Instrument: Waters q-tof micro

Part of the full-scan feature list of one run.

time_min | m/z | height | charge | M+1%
1.80 | 510.391 | 3.7e3 | 1 | 24
1.81 | 104.107 | 1.6e3 | - | -
1.86 | 384.383 | 3.3e3 | - | -
1.89 | 591.452 | 2.6e3 | 1 | 35
1.91 | 301.210 | 1.7e3 | - | -
1.93 | 340.394 | 2.0e3 | 1 | 30
2.00 | 328.323 | 1.8e3 | - | -
2.05 | 971.567 | 1.8e3 | 1 | 62
2.08 | 464.384 | 1.3e3 | - | -
2.13 | 310.312 | 5.5e3 | - | -
2.21 | 279.160 | 8.2e3 | 1 | 16
2.22 | 436.342 | 8.4e3 | 1 | 27
2.22 | 588.448 | 6.0e3 | 1 | 48
2.22 | 593.403 | 5.7e3 | - | -
2.22 | 609.377 | 3.3e3 | 1 | 39
2.22 | 571.421 | 3.5e3 | 1 | 34
2.22 | 437.341 | 2.2e3 | - | -
2.23 | 788.552 | 7.3e3 | 1 | 49
2.23 | 621.311 | 7.2e3 | 1 | 34
2.23 | 679.365 | 2.1e3 | - | -
2.23 | 313.239 | 1.6e3 | - | -
2.23 | 793.508 | 3.7e3 | 1 | 45
2.23 | 616.478 | 2.3e3 | 1 | 44
2.23 | 594.405 | 1.6e3 | - | -
2.24 | 666.370 | 3.0e3 | - | -
2.24 | 809.472 | 1.5e3 | 1 | 46
2.24 | 659.266 | 3.7e3 | 1 | 33
2.24 | 993.615 | 2.4e3 | - | -
2.25 | 643.294 | 2.0e3 | 1 | 39
2.25 | 988.657 | 4.5e3 | 1 | 64
2.25 | 679.360 | 1.6e3 | - | -
2.28 | 371.316 | 3.5e3 | 1 | 37
2.28 | 536.406 | 2.3e3 | - | -
2.28 | 1188.765 | 1.7e3 | 1 | 64
2.28 | 393.298 | 7.8e3 | 1 | 27
2.28 | 416.369 | 1.4e3 | - | -
2.29 | 409.272 | 3.9e3 | - | -
2.29 | 129.055 | 3.0e3 | - | -
2.29 | 111.045 | 1.6e3 | - | -
2.29 | 1027.585 | 2.4e3 | 1 | 64
2.31 | 703.463 | 1.5e3 | - | -
2.31 | 703.948 | 1.5e3 | 1 | 19
2.34 | 746.532 | 2.3e3 | 1 | 43
2.35 | 803.501 | 2.1e3 | 2 | 98
2.38 | 904.058 | 1.6e3 | - | -
2.39 | 298.311 | 2.3e3 | 1 | 21
2.40 | 903.553 | 1.6e3 | 1 | 61
2.40 | 722.531 | 3.3e3 | - | -
2.41 | 494.360 | 2.5e3 | - | -
2.41 | 722.535 | 3.3e3 | 1 | 45
2.45 | 934.642 | 4.6e3 | 1 | 70
2.45 | 749.548 | 2.0e3 | - | -
2.46 | 939.595 | 2.0e3 | 1 | 50
2.46 | 748.549 | 6.2e3 | - | -
2.48 | 798.564 | 3.4e3 | 1 | 54
2.50 | 368.425 | 1.2e4 | 1 | 32
2.50 | 746.532 | 1.6e3 | - | -
2.51 | 772.544 | 1.4e3 | 1 | 44
2.52 | 338.342 | 3.4e3 | - | -
2.52 | 734.552 | 1.4e3 | - | -
2.53 | 734.527 | 1.7e3 | - | -
2.54 | 748.554 | 4.7e3 | 1 | 39
2.55 | 338.355 | 1.6e3 | - | -
2.55 | 749.542 | 1.4e3 | 1 | 40
2.59 | 774.564 | 3.5e3 | - | -
2.62 | 822.482 | 7.0e3 | - | -
2.63 | 823.486 | 3.4e3 | - | -
2.66 | 748.548 | 3.5e3 | 1 | 58
2.69 | 736.548 | 2.4e3 | 1 | 20
2.71 | 303.306 | 3.8e3 | - | -
2.71 | 746.535 | 1.4e3 | - | -
2.71 | 718.543 | 1.4e3 | - | -
2.75 | 722.533 | 1.0e4 | 1 | 46
2.75 | 762.565 | 3.0e3 | 1 | 48
2.85 | 750.566 | 5.2e3 | 1 | 43
2.89 | 748.549 | 5.5e3 | 1 | 44
2.89 | 776.582 | 1.9e3 | - | -
2.92 | 650.476 | 5.8e3 | 1 | 38
2.93 | 775.565 | 1.6e3 | - | -
2.96 | 677.495 | 2.1e3 | - | -
2.96 | 746.531 | 1.5e3 | 1 | 45
2.97 | 676.490 | 3.5e3 | - | -
2.98 | 338.344 | 3.4e3 | 1 | 25
2.99 | 852.555 | 2.2e3 | 1 | 54
3.00 | 772.545 | 3.0e3 | 1 | 51
3.00 | 475.300 | 1.4e3 | 1 | 44
3.00 | 517.343 | 1.4e3 | - | -
3.01 | 566.454 | 2.8e3 | - | -
3.04 | 702.507 | 3.3e3 | 1 | 56
3.05 | 800.575 | 1.7e3 | 1 | 33
3.05 | 798.562 | 3.8e3 | - | -
3.05 | 736.542 | 1.6e3 | - | -
3.06 | 814.532 | 1.8e3 | - | -
3.06 | 726.507 | 2.0e3 | - | -
3.06 | 799.566 | 1.9e3 | - | -
3.08 | 774.566 | 5.5e3 | 1 | 56
3.11 | 752.512 | 1.3e3 | - | -
3.12 | 722.533 | 1.7e3 | - | -
3.13 | 736.528 | 2.2e3 | 1 | 50
3.14 | 1159.684 | 1.4e3 | - | -
3.16 | 752.524 | 5.0e3 | 1 | 47
3.17 | 623.502 | 1.9e3 | - | -
3.17 | 748.547 | 1.8e3 | 1 | 38
3.18 | 828.554 | 4.7e3 | 1 | 50
3.20 | 854.558 | 1.9e3 | 1 | 72
3.20 | 780.544 | 2.3e3 | - | -
3.22 | 724.550 | 4.4e3 | 1 | 46
3.22 | 878.569 | 1.1e4 | 1 | 58
3.22 | 102.128 | 2.5e3 | - | -
3.24 | 708.555 | 1.6e3 | 1 | 44
3.24 | 664.490 | 1.5e3 | 1 | 33
3.24 | 470.365 | 1.4e3 | - | -
3.24 | 485.341 | 1.5e3 | - | -
3.24 | 429.373 | 1.0e4 | 1 | 47
3.25 | 469.365 | 4.8e3 | - | -
3.26 | 746.534 | 1.9e3 | 1 | 48
3.27 | 658.471 | 2.2e3 | - | -
3.28 | 658.478 | 2.1e3 | - | -
3.29 | 818.586 | 3.7e3 | 1 | 46
3.30 | 700.492 | 3.9e3 | 1 | 48
3.31 | 800.578 | 2.9e3 | 1 | 36
3.31 | 830.565 | 1.4e3 | - | -
3.31 | 712.526 | 5.0e3 | - | -
3.31 | 662.513 | 5.1e3 | - | -
3.31 | 826.553 | 1.5e3 | - | -
3.32 | 713.531 | 2.6e3 | 1 | 36
3.33 | 663.509 | 2.0e3 | 1 | 29
3.33 | 738.533 | 1.9e3 | 1 | 25
3.34 | 706.536 | 1.4e3 | - | -
3.36 | 726.514 | 1.7e3 | - | -
3.36 | 366.374 | 2.2e3 | 1 | 34
3.37 | 772.548 | 4.8e3 | 1 | 49
3.37 | 496.341 | 2.0e3 | - | -
3.37 | 777.584 | 2.5e3 | - | -
3.37 | 773.544 | 2.0e3 | - | -
3.37 | 788.517 | 2.0e3 | - | -
3.40 | 340.358 | 1.9e3 | 1 | 33
3.40 | 800.520 | 3.4e3 | - | -
3.40 | 816.497 | 2.2e3 | 1 | 62
3.40 | 717.537 | 1.7e3 | - | -
3.40 | 876.552 | 6.5e3 | 1 | 64
3.40 | 877.551 | 3.1e3 | 1 | 49
3.40 | 792.495 | 2.2e3 | - | -
3.41 | 702.508 | 1.1e4 | 1 | 41
3.41 | 892.527 | 4.4e3 | 1 | 58
3.41 | 756.544 | 3.4e3 | - | -
3.41 | 857.574 | 1.7e3 | - | -
3.41 | 776.518 | 2.8e3 | 1 | 54
3.41 | 801.526 | 1.8e3 | - | -
3.42 | 750.555 | 4.2e3 | - | -
3.42 | 623.504 | 2.1e3 | 1 | 39
3.42 | 717.525 | 1.9e3 | - | -
3.42 | 479.366 | 1.6e3 | - | -
3.42 | 339.292 | 1.4e3 | - | -
3.42 | 776.578 | 9.3e3 | 1 | 43
3.42 | 814.547 | 1.5e3 | 1 | 40
3.43 | 903.566 | 1.8e3 | 1 | 39
3.43 | 902.570 | 3.1e3 | 1 | 69
3.43 | 750.564 | 2.9e3 | - | -
3.43 | 751.507 | 2.2e3 | - | -
3.43 | 339.287 | 1.4e3 | - | -
3.44 | 662.511 | 3.4e3 | 1 | 46
3.44 | 716.523 | 3.2e3 | - | -
3.44 | 688.527 | 1.9e3 | - | -
3.44 | 736.570 | 1.6e3 | - | -
3.44 | 649.519 | 3.6e3 | - | -
3.44 | 918.537 | 1.5e3 | 1 | 60
3.44 | 750.506 | 6.1e3 | - | -
3.44 | 818.502 | 1.7e3 | 1 | 59
3.44 | 824.576 | 1.7e3 | - | -
3.44 | 1155.727 | 1.6e3 | - | -
3.44 | 1175.725 | 1.4e3 | - | -
3.44 | 700.582 | 1.4e3 | - | -
3.45 | 842.510 | 7.3e3 | 1 | 57
3.45 | 798.561 | 2.3e3 | - | -
3.45 | 521.358 | 1.8e3 | - | -
3.45 | 894.526 | 2.3e3 | - | -
3.45 | 505.388 | 2.3e3 | 1 | 24
3.45 | 274.092 | 1.6e3 | - | -
3.45 | 862.618 | 2.4e3 | 1 | 47
3.46 | 1153.722 | 7.1e3 | 1 | 64
3.46 | 807.578 | 2.8e3 | - | -
3.46 | 700.571 | 2.3e3 | - | -
3.46 | 650.522 | 1.6e3 | - | -
3.46 | 909.547 | 1.6e3 | - | -
3.46 | 722.569 | 3.0e3 | - | -
3.46 | 708.552 | 2.8e3 | 1 | 49
3.48 | 766.539 | 3.5e3 | - | -
3.50 | 762.561 | 1.6e3 | - | -
3.51 | 704.515 | 1.9e3 | - | -
3.51 | 690.505 | 1.6e3 | 1 | 44
3.51 | 793.569 | 1.5e3 | 1 | 45
3.52 | 750.564 | 8.3e3 | 1 | 38
3.52 | 776.562 | 2.1e3 | - | -
3.52 | 813.518 | 1.9e3 | - | -
3.53 | 537.355 | 2.2e3 | - | -
3.53 | 690.522 | 1.5e3 | - | -
3.53 | 802.537 | 3.1e3 | - | -
3.53 | 738.541 | 1.9e3 | - | -
3.54 | 697.526 | 7.4e3 | 1 | 42
